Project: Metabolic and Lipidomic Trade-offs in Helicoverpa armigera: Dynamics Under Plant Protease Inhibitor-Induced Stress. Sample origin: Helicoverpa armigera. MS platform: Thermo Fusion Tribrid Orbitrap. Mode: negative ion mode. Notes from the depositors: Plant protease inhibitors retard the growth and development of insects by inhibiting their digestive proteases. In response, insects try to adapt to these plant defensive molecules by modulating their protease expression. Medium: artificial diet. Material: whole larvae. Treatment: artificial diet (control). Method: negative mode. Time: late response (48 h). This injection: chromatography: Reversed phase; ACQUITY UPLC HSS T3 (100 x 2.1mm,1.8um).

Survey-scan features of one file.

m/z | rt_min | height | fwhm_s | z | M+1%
437.2416 | 0.72 | 5.8e4 | 11 | - | -
598.2478 | 0.72 | 5.2e4 | 9 | - | -
482.2885 | 0.72 | 5.0e4 | 11 | - | -
255.1356 | 0.72 | 4.4e4 | 9 | - | -
486.2000 | 0.72 | 4.4e4 | 7 | - | -
295.1405 | 0.72 | 4.0e4 | 7 | - | -
429.1465 | 0.72 | 4.0e4 | 9 | - | -
275.1506 | 0.72 | 3.9e4 | 13 | - | -
407.1849 | 0.72 | 3.9e4 | 15 | - | -
323.1107 | 0.72 | 3.8e4 | 7 | - | -
437.2040 | 0.72 | 3.7e4 | 9 | - | -
273.1351 | 0.72 | 3.7e4 | 11 | - | -
432.2618 | 0.72 | 3.4e4 | 11 | - | -
575.2494 | 0.72 | 3.4e4 | 7 | - | -
516.2103 | 0.72 | 3.4e4 | 7 | - | -
365.1818 | 0.72 | 3.3e4 | 9 | - | -
367.1982 | 0.72 | 3.1e4 | 9 | - | -
351.1673 | 0.72 | 3.0e4 | 11 | - | -
312.0264 | 0.72 | 3.0e4 | 7 | - | -
430.2823 | 0.72 | 2.8e4 | 11 | - | -
434.2325 | 0.72 | 2.5e4 | 15 | - | -
258.1352 | 0.72 | 2.4e4 | 11 | - | -
352.1625 | 0.72 | 2.4e4 | 11 | - | -
387.1673 | 0.72 | 2.4e4 | 16 | - | -
507.2824 | 0.72 | 2.2e4 | 13 | - | -
285.1352 | 0.72 | 2.2e4 | 7 | - | -
373.1880 | 0.72 | 2.1e4 | 7 | - | -
259.1193 | 0.72 | 1.9e4 | 11 | - | -
464.2779 | 0.75 | 8.8e4 | 9 | 1 | 27
319.2133 | 0.75 | 7.7e4 | 9 | - | -
333.1560 | 0.75 | 6.7e4 | 9 | - | -
357.1341 | 0.75 | 6.0e4 | 9 | - | -
411.2163 | 0.75 | 5.6e4 | 11 | - | -
489.2720 | 0.75 | 5.4e4 | 13 | - | -
370.1778 | 0.75 | 5.4e4 | 7 | - | -
303.1454 | 0.75 | 5.1e4 | 11 | - | -
429.1906 | 0.75 | 4.9e4 | 11 | - | -
408.1860 | 0.75 | 4.3e4 | 9 | - | -
409.1645 | 0.75 | 4.1e4 | 11 | - | -
317.1612 | 0.75 | 4.0e4 | 11 | - | -
315.1821 | 0.75 | 3.6e4 | 13 | - | -
449.1312 | 0.75 | 3.4e4 | 16 | - | -
287.1508 | 0.75 | 3.4e4 | 15 | - | -
257.1400 | 0.75 | 3.0e4 | 11 | - | -
317.0673 | 0.75 | 3.0e4 | 7 | - | -
402.2512 | 0.75 | 2.7e4 | 9 | - | -
344.2452 | 0.75 | 2.5e4 | 7 | - | -
436.2480 | 0.75 | 2.5e4 | 9 | - | -
297.1352 | 0.75 | 2.5e4 | 7 | - | -
417.2503 | 0.75 | 2.5e4 | 16 | - | -
259.1557 | 0.75 | 2.3e4 | 9 | - | -
444.2618 | 0.75 | 2.1e4 | 14 | - | -
433.2461 | 0.75 | 2.1e4 | 13 | - | -
355.1772 | 0.75 | 2.1e4 | 9 | - | -
487.2569 | 0.75 | 2.1e4 | 11 | - | -
256.1560 | 0.75 | 2.1e4 | 13 | - | -
313.1661 | 0.75 | 1.8e4 | 9 | - | -
493.3032 | 0.78 | 9.4e4 | 11 | - | -
430.2280 | 0.78 | 8.7e4 | 11 | 1 | 32
377.1826 | 0.78 | 7.6e4 | 9 | - | -
416.2665 | 0.78 | 6.9e4 | 14 | - | -
448.2386 | 0.78 | 6.8e4 | 11 | 1 | 30
357.1937 | 0.78 | 6.5e4 | 14 | - | -
508.2695 | 0.78 | 6.4e4 | 11 | - | -
255.1244 | 0.78 | 5.6e4 | 11 | - | -
331.1397 | 0.78 | 5.3e4 | 9 | - | -
389.2192 | 0.78 | 5.1e4 | 13 | - | -
462.3086 | 0.78 | 5.0e4 | 11 | - | -
423.2165 | 0.78 | 3.9e4 | 9 | - | -
462.2879 | 0.78 | 3.5e4 | 7 | - | -
419.2299 | 0.78 | 3.2e4 | 9 | - | -
371.2559 | 0.78 | 3.1e4 | 7 | - | -
486.2700 | 0.78 | 3.1e4 | 9 | - | -
432.2436 | 0.78 | 2.8e4 | 9 | - | -
442.2827 | 0.78 | 2.6e4 | 13 | - | -
286.1668 | 0.78 | 2.6e4 | 9 | - | -
398.1324 | 0.78 | 2.4e4 | 16 | - | -
463.2566 | 0.78 | 2.3e4 | 13 | - | -
461.2412 | 0.78 | 2.2e4 | 7 | - | -
460.2932 | 0.78 | 1.6e4 | 11 | - | -
339.1819 | 0.81 | 7.9e4 | 11 | - | -
363.2393 | 0.81 | 6.1e4 | 11 | - | -
431.2593 | 0.81 | 5.8e4 | 11 | - | -
543.2377 | 0.81 | 5.7e4 | 9 | - | -
445.2457 | 0.81 | 5.6e4 | 14 | - | -
941.5150 | 0.81 | 4.0e4 | 9 | - | -
405.2056 | 0.81 | 3.6e4 | 16 | - | -
596.3228 | 0.81 | 3.3e4 | 7 | - | -
401.2191 | 0.81 | 3.2e4 | 11 | - | -
506.2539 | 0.81 | 2.7e4 | 11 | - | -
371.2448 | 0.81 | 2.6e4 | 25 | - | -
385.2245 | 0.81 | 2.4e4 | 16 | - | -
487.2328 | 0.81 | 2.3e4 | 9 | - | -
420.2979 | 0.81 | 2.2e4 | 9 | - | -
305.1766 | 0.81 | 2.2e4 | 16 | - | -
456.2617 | 0.81 | 2.2e4 | 11 | - | -
413.2168 | 0.81 | 1.8e4 | 14 | - | -
372.2766 | 0.81 | 1.8e4 | 7 | - | -
285.1715 | 0.81 | 1.7e4 | 23 | - | -
475.2568 | 0.81 | 1.6e4 | 13 | - | -
